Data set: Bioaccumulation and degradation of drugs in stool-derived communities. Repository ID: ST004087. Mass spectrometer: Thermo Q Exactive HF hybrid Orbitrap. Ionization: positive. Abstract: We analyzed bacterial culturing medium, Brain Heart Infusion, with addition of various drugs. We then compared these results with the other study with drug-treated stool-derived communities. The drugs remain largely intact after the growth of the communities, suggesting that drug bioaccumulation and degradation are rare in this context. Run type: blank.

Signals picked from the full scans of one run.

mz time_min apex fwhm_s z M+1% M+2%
345.8475 1.12 7.3e4 10 - - -
139.0947 1.13 2.7e5 10 - - -
144.0656 1.13 7.1e4 9 - - -
311.1852 1.13 6.5e4 11 - - -
207.0878 1.13 6.1e4 5 - - -
145.9792 1.13 4.3e4 4 - - -
77.0394 1.14 1.2e5 5 - - -
189.1233 1.14 7.1e4 13 - - -
337.1211 1.14 6.1e4 2 - - -
98.0140 1.14 5.7e4 4 - - -
199.1693 1.14 5.6e4 5 - - -
132.1295 1.14 5.0e4 3 - - -
277.8602 1.14 1.0e5 29 - - -
171.0987 1.14 8.2e4 5 - - -
159.0304 1.14 5.7e4 9 - - -
185.0921 1.14 5.0e4 4 - - -
218.1540 1.15 4.1e5 88 - - -
538.5386 1.15 1.8e5 49 - - -
87.0921 1.15 7.9e4 8 - - -
230.2478 1.15 7.2e4 2 - - -
117.0742 1.15 6.7e4 9 - - -
187.1440 1.15 6.4e4 3 - - -
388.3421 1.15 6.1e4 4 - - -
155.1179 1.15 5.9e4 13 - - -
565.5667 1.16 3.7e5 67 - - -
182.1540 1.16 3.6e5 11 - - -
663.4534 1.16 2.2e5 7 - - -
385.3506 1.16 1.8e5 19 - - -
214.1014 1.16 1.7e5 3 - - -
196.1799 1.16 1.5e5 15 - - -
254.1399 1.16 9.4e4 24 - - -
438.3788 1.16 8.5e4 4 - - -
101.1076 1.16 7.9e4 21 - - -
214.1067 1.16 7.8e4 8 - - -
271.1666 1.16 7.5e4 21 - - -
180.1018 1.16 5.9e4 4 - - -
198.1491 1.16 5.9e4 12 - - -
183.9850 1.17 2.0e5 3 - - -
200.9722 1.17 5.3e4 4 - - -
184.1333 1.17 5.1e4 12 - - -
254.1610 1.17 5.1e4 4 - - -
240.9905 1.17 1.2e5 7 - - -
137.1074 1.17 1.1e5 13 - - -
109.1014 1.17 7.9e4 8 - - -
282.9105 1.17 7.2e4 7 - - -
306.9019 1.17 5.2e4 4 - - -
151.0866 1.17 5.0e4 4 - - -
310.2222 1.18 7.3e4 4 - - -
280.1625 1.18 7.2e4 9 - - -
155.9936 1.18 5.6e4 6 - - -
242.0112 1.18 5.2e4 5 - - -
167.1068 1.18 5.1e4 5 - - -
153.0659 1.18 4.7e4 3 - - -
139.0502 1.19 1.1e5 10 - - -
345.8944 1.19 1.1e5 8 - - -
196.1187 1.19 1.0e5 23 - - -
107.5176 1.19 6.5e4 3 - - -
242.0222 1.19 6.3e4 8 - - -
73.0653 1.19 5.7e4 6 - - -
170.9610 1.19 1.1e5 38 - - -
118.0615 1.19 9.1e4 7 - - -
129.1024 1.19 8.3e4 11 - - -
168.1383 1.19 5.4e4 5 - - -
409.8203 1.19 5.0e4 3 - - -
75.0558 1.19 4.0e4 3 - - -
77.0395 1.20 1.5e5 9 - - -
140.0430 1.20 1.0e5 7 - - -
304.9165 1.20 8.5e4 8 - - -
251.1276 1.20 6.4e4 8 - - -
69.0704 1.20 5.5e4 4 - - -
188.1070 1.20 5.1e4 7 - - -
196.1881 1.20 4.5e4 4 - - -
336.8027 1.20 4.2e4 3 - - -
191.1277 1.21 6.9e4 5 - - -
153.0910 1.21 6.1e4 11 - - -
310.8547 1.21 5.8e4 2 - - -
118.0686 1.21 5.1e4 6 - - -
190.0975 1.21 4.9e4 5 - - -
105.0338 1.21 3.9e4 4 - - -
99.0139 1.21 7.9e4 3 - - -
213.1597 1.21 6.2e4 7 - - -
230.2479 1.21 5.5e4 6 - - -
195.0878 1.21 5.3e4 5 - - -
173.9599 1.21 5.3e4 6 - - -
214.1014 1.22 1.5e5 2 - - -
183.0321 1.22 1.1e5 11 - - -
201.9987 1.22 6.8e4 4 - - -
330.9304 1.22 6.0e4 4 - - -
182.9775 1.23 2.2e5 15 - - -
295.8707 1.23 8.5e4 31 - - -
380.3372 1.23 7.8e4 9 - - -
152.1070 1.23 6.4e4 10 - - -
207.1591 1.23 5.6e4 3 - - -
152.0819 1.23 5.6e4 5 - - -
126.0914 1.23 5.2e4 2 - - -
112.0508 1.23 5.2e4 7 - - -
397.7930 1.23 4.6e4 2 - - -
185.1148 1.24 1.6e5 38 - - -
216.0953 1.24 1.5e5 48 - - -
190.9670 1.24 1.1e5 14 - - -
424.3632 1.24 7.8e4 8 - - -
165.1369 1.24 5.7e4 5 - - -
169.0972 1.24 5.6e4 4 - - -
253.1797 1.24 5.2e4 4 - - -
157.1335 1.24 5.1e4 22 - - -
167.0816 1.24 4.9e4 6 - - -
112.1123 1.24 4.7e4 3 - - -
536.1653 1.24 7.1e4 14 - - -
208.1694 1.24 5.2e4 5 - - -
286.8919 1.24 5.2e4 3 - - -
218.9812 1.25 9.2e4 42 - - -
99.0139 1.25 8.3e4 6 - - -
132.1081 1.25 7.1e4 9 - - -
96.9722 1.25 4.7e4 5 - - -
388.3419 1.25 4.6e4 3 - - -
213.9830 1.26 3.2e5 54 - - -
318.9077 1.26 6.8e4 6 - - -
169.0859 1.26 6.6e4 4 - - -
182.9758 1.26 1.8e5 24 - - -
182.9392 1.26 1.0e5 22 - - -
132.0741 1.26 5.2e4 11 - - -
197.1536 1.26 3.9e4 3 - - -
196.1549 1.27 6.5e4 12 - - -
159.0304 1.27 6.0e4 13 - - -
114.1279 1.27 5.8e4 17 - - -
230.0847 1.27 4.9e4 8 - - -
214.0335 1.28 9.9e4 5 - - -
322.8830 1.28 5.7e4 17 - - -
172.0969 1.28 4.2e4 2 - - -
196.2218 1.28 8.6e4 15 - - -
99.0920 1.28 6.1e4 7 - - -
291.8848 1.28 4.9e4 8 - - -
110.5220 1.29 1.7e5 19 - - -
280.1625 1.29 6.4e4 6 - - -
146.0601 1.29 5.6e4 14 - - -
118.0684 1.29 5.4e4 2 - - -
62.0435 1.29 4.6e4 2 - - -
163.1709 1.29 4.4e4 3 - - -
196.1613 1.30 1.5e5 16 - - -
200.1919 1.30 9.1e4 37 - - -
351.2354 1.30 8.7e4 4 - - -
161.1173 1.30 6.7e4 10 - - -
144.0656 1.30 5.9e4 9 - - -
200.9723 1.30 5.8e4 2 - - -
155.9855 1.30 5.4e4 2 - - -
211.1328 1.30 4.0e4 2 - - -
150.1278 1.30 7.3e4 15 - - -
187.9846 1.30 7.0e4 7 - - -
196.1868 1.30 5.9e4 4 - - -
350.3266 1.30 5.6e4 5 - - -
105.0702 1.30 5.3e4 4 - - -
165.0910 1.30 4.8e4 3 - - -
273.0532 1.31 6.3e4 8 - - -
246.2429 1.31 5.2e4 9 - - -
123.0918 1.32 3.7e5 74 - - -
196.1183 1.32 1.0e5 14 - - -
235.1189 1.32 8.1e4 30 - - -
214.1087 1.32 7.5e4 6 - - -
310.8550 1.32 6.8e4 9 - - -
109.5219 1.32 5.7e4 5 - - -
300.8974 1.32 4.9e4 5 - - -
196.1591 1.33 1.5e5 42 - - -
139.0502 1.33 1.5e5 10 - - -
267.1720 1.33 1.1e5 23 - - -
99.0138 1.33 8.2e4 3 - - -
214.1054 1.33 7.9e4 3 - - -
310.2222 1.33 6.0e4 3 - - -
199.1693 1.33 5.5e4 8 - - -
121.0843 1.33 5.4e4 3 - - -
286.8920 1.33 4.6e4 7 - - -
198.1337 1.33 4.3e4 3 - - -
207.1241 1.33 8.5e5 79 - - -
170.1540 1.33 6.5e5 7 1 10 -
111.0919 1.33 5.4e5 60 - - -
537.5355 1.33 5.0e5 45 - - -
336.3111 1.33 1.2e5 5 - - -
219.1573 1.33 8.5e4 33 - - -
159.1209 1.33 7.6e4 16 - - -
192.1019 1.33 7.4e4 36 - - -
156.1020 1.33 7.4e4 5 - - -
69.0704 1.33 6.0e4 4 - - -
189.1233 1.33 5.6e4 7 - - -
210.1965 1.33 5.4e4 8 - - -
102.1090 1.33 5.2e4 6 - - -
214.0701 1.33 5.1e4 3 - - -
173.1285 1.33 4.3e4 4 - - -
198.1767 1.34 2.1e5 63 - - -
77.0394 1.34 1.3e5 5 - - -
102.1309 1.34 7.6e4 4 - - -
249.2061 1.34 6.2e4 9 - - -
408.3684 1.34 5.6e4 4 - - -
139.0754 1.34 5.4e4 14 - - -
153.0910 1.34 5.3e4 4 - - -
203.1391 1.34 5.3e4 3 - - -
158.1540 1.35 5.9e5 95 - - -
288.1958 1.35 4.4e5 8 - - -
681.4834 1.35 1.5e5 56 - - -
153.1275 1.35 1.3e5 10 - - -
208.1081 1.35 1.0e5 30 - - -
429.4051 1.35 9.7e4 15 - - -
